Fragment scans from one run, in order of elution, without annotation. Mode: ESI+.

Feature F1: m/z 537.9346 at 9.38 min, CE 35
353.034;230
422.817;423
425.071;2234
425.997;251
442.499;707
447.025;217
467.021;991
484.682;495
492.035;923
492.972;10000
494.082;756
498.240;912
510.110;654
510.841;3284
511.903;340
512.607;464
515.310;301
517.784;344
529.910;432

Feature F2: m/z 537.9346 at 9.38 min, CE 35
297.190;345
424.077;278
424.898;1395
426.058;2330
426.948;2498
442.199;697
442.962;534
443.779;418
445.022;511
467.096;1799
468.042;1469
468.968;925
482.834;363
485.029;370
493.049;7896
493.987;10000
495.169;688
498.665;1292
500.331;285
510.845;1176
511.980;3391
513.057;1124
521.198;388
522.325;691
525.976;414
526.626;452
528.592;892

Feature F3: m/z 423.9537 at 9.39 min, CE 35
312.941;386
384.439;2273
385.042;10000
401.846;432

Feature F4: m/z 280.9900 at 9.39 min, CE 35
108.913;410
155.924;288
183.077;259
236.998;872
239.856;10000
243.014;210
251.108;483
253.109;438
256.077;238
257.133;685
264.197;515
266.076;256
269.023;2300
269.754;1232
277.733;854

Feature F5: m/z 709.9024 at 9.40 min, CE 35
409.888;833
539.313;5098
566.045;912
567.265;3379
583.043;2581
618.488;8247
638.758;4587
664.961;6426
666.091;10000
682.660;4280
683.456;2603
692.064;2009
694.413;5107
701.821;1566

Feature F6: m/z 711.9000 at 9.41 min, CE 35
329.120;470
375.875;216
413.180;352
512.907;670
560.770;742
565.767;612
583.996;379
597.717;4150
606.064;360
616.157;477
620.158;352
621.858;1661
637.818;423
638.715;999
640.430;1677
641.151;972
650.441;850
654.017;704
656.098;812
659.589;460
665.844;10000
666.611;703
682.352;1240
683.721;4619
685.156;453
693.072;503

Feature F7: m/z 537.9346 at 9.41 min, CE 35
413.114;273
424.889;499
426.151;676
427.058;10000
428.025;235
467.026;282
469.066;945
484.446;263
494.031;1316
494.952;6709
496.052;307
499.858;367
511.966;378
513.010;2241
522.994;859

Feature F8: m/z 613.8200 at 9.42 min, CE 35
540.630;219
566.854;10000
567.994;9912
568.906;204
583.287;361
584.249;2505
585.284;2488
586.648;242

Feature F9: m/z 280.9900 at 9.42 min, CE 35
126.946;323
217.151;385
237.099;578
239.297;728
240.054;570
244.859;351
249.054;340
253.133;329
260.226;10000
261.114;751
263.105;1060
265.113;1787
266.705;251
269.073;5938
279.079;398

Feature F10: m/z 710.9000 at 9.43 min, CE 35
411.176;630
594.825;549
596.696;527
597.305;2306
636.915;583
651.405;446
656.534;1109
664.832;10000
665.442;307
674.083;1187
682.010;480
682.797;1602
688.559;411

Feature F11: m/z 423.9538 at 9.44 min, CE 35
308.701;253
311.065;1294
311.963;283
328.804;236
353.032;480
383.061;1222
383.896;10000
407.037;363

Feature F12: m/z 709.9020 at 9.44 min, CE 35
566.342;8369
594.863;3430
596.158;10000
597.256;9307
598.359;1263
607.761;4456
610.088;6626
654.649;4812
655.966;9448
666.054;8911
683.644;3433
685.852;4971

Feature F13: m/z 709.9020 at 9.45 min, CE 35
186.798;673
329.045;2111
414.982;923
429.241;984
530.876;2335
534.268;699
564.784;1377
596.896;6729
597.496;1761
598.180;1621
619.076;2649
620.911;1259
626.970;2418
664.782;10000
682.631;2976

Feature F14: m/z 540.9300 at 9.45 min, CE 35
312.759;201
424.933;635
425.940;518
426.950;10000
428.236;307
442.952;301
443.992;635
469.016;934
470.137;359
493.354;308
494.372;2264
495.024;5996
498.983;227
512.179;640
512.902;1949
514.001;296
523.103;361

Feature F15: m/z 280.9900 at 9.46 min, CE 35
108.918;223
136.010;304
183.147;745
200.988;241
208.852;225
223.880;302
234.220;242
235.271;884
236.907;669
238.233;225
239.112;1002
239.986;1494
256.948;640
257.924;601
260.203;10000
261.019;3237
263.030;1539
264.977;1484
268.733;2727
269.334;3384
270.035;2040
277.890;367

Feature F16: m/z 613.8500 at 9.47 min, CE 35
566.902;8691
567.941;10000
583.270;536
584.430;3318
585.430;1542
586.185;203

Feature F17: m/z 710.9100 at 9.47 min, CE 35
595.869;1070
596.739;1558
599.146;1362
606.917;1395
608.901;3396
638.110;7627
639.016;2935
640.164;4067
664.897;9531
680.770;3977
682.359;4314
687.139;10000
691.289;640

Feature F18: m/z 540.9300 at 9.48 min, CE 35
425.286;302
426.875;10000
427.835;211
444.421;565
468.815;836
493.987;1982
495.050;4563
511.863;769
513.015;1617

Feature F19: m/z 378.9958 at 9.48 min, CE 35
165.027;568
184.951;536
198.191;612
223.944;817
249.191;310
251.261;625
252.064;329
258.002;317
265.003;1290
266.172;541
290.002;394
294.852;403
303.993;815
305.022;10000
305.945;3696
321.655;250
323.008;2627
324.105;2090
333.232;2654
334.947;3760
335.807;386
336.833;1707
338.087;785
342.200;245
346.958;308
351.140;1614
352.016;1084
352.860;237
355.332;532
356.117;1356
360.176;764
360.790;3655
365.003;404
365.814;621
366.922;930
368.931;308

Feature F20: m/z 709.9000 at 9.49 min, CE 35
423.485;2014
541.103;4573
558.525;9199
594.080;2474
595.137;4995
596.042;7275
616.926;6187
635.966;2673
640.961;1244
654.360;3025
663.277;5059
664.078;4861
673.266;5352
674.096;3386
678.692;1714
680.431;7119
682.510;7026
686.266;10000
687.337;5981
691.407;2321
693.586;5229

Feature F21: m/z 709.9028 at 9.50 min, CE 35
345.349;10000
595.319;6572
596.091;4824
605.963;2131
612.199;6768
636.974;2798
652.684;6548
663.938;2749
683.434;1681
691.328;2291

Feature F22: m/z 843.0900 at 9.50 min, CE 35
412.911;2191
413.952;950
640.870;828
728.762;2161
796.506;10000

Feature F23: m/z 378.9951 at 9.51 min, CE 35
144.936;583
265.317;718
265.925;494
271.060;739
304.904;10000
305.833;5757
321.296;537
323.223;955
324.015;584
333.141;2411
334.157;2272
334.983;2242
336.834;1205
337.932;3674
341.165;1033
349.234;1257
351.082;763
352.085;2147
356.150;2913
361.237;718
368.985;762
370.919;1294

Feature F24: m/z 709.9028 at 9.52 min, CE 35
328.367;246
329.337;1305
483.249;2208
544.808;283
566.142;672
567.037;383
581.951;328
584.959;629
592.014;351
597.040;354
598.096;1349
599.036;2812
605.267;1652
606.900;486
609.021;1007
612.264;793
621.094;4680
629.114;236
638.790;1365
640.411;688
641.371;496
642.595;1366
653.364;773
656.933;1593
666.926;10000
679.819;357
682.021;539
683.605;1290
684.639;1519
688.658;1573
690.913;2223
694.740;2832

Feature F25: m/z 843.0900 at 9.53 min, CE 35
413.425;851
436.816;1044
458.727;1521
511.867;3181
681.436;3323
730.516;3782
753.080;486
769.123;1232
796.657;10000
814.603;1147
825.044;938

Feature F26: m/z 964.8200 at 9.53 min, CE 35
641.130;4390
737.004;2798
850.902;3555
851.945;8794
946.590;10000

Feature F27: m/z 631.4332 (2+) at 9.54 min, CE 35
365.421;209
411.965;297
451.055;215
515.970;324
517.095;717
518.013;890
525.712;1190
526.935;594
556.900;432
575.059;201
584.808;10000
585.760;1037
601.291;481
602.437;608
603.226;366
603.919;360
605.404;275
613.165;1337

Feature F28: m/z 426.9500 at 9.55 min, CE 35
199.033;460
311.104;203
312.943;10000
314.074;424
354.945;307
384.921;621
385.883;1587
403.285;369
409.019;2312

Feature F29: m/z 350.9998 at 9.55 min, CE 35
203.108;1049
236.976;3599
254.830;1379
264.966;1920
275.247;3208
277.128;3376
281.057;2988
296.965;1255
305.082;9258
307.132;6265
308.040;1821
311.387;2957
322.934;4368
333.306;10000
346.785;4641

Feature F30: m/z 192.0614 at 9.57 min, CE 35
120.028;1340
137.901;1309
150.098;925
156.109;10000
188.788;2233

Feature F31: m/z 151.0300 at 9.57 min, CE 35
109.850;10000
127.863;857
130.470;572

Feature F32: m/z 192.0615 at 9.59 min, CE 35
61.470;1919
147.685;9170
151.029;1192
163.685;10000
171.085;3354
171.697;4480
180.702;8027

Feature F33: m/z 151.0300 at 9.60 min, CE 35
109.831;10000
127.792;759
130.332;342

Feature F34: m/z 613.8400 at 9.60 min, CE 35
499.056;253
566.351;825
566.973;8560
567.965;10000
583.143;379
584.335;2605
585.353;2114

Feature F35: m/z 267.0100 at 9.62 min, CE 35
225.813;10000
243.725;1559

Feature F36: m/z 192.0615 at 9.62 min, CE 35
125.343;2612
155.902;10000
171.534;1388

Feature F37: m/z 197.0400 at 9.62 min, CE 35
72.003;1686
123.871;2458
126.901;858
138.112;1768
138.843;1255
141.043;2377
150.925;1644
153.006;2671
155.935;9365
167.978;9292
169.018;10000
169.859;505
173.923;1111
175.072;3738
180.120;1285
183.213;2092

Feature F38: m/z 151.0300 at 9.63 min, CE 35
109.872;10000
127.769;876
130.336;459
139.274;261

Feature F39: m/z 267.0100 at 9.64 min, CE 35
225.884;10000
243.691;1436

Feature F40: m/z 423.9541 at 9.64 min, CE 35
310.011;430
311.023;265
383.006;10000
399.854;334

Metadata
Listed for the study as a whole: food metagenome, blank sample
Mass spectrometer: LTQ-FT (Thermo Fisher Scientific)
This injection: organism: food metagenome; food: Bread
Title: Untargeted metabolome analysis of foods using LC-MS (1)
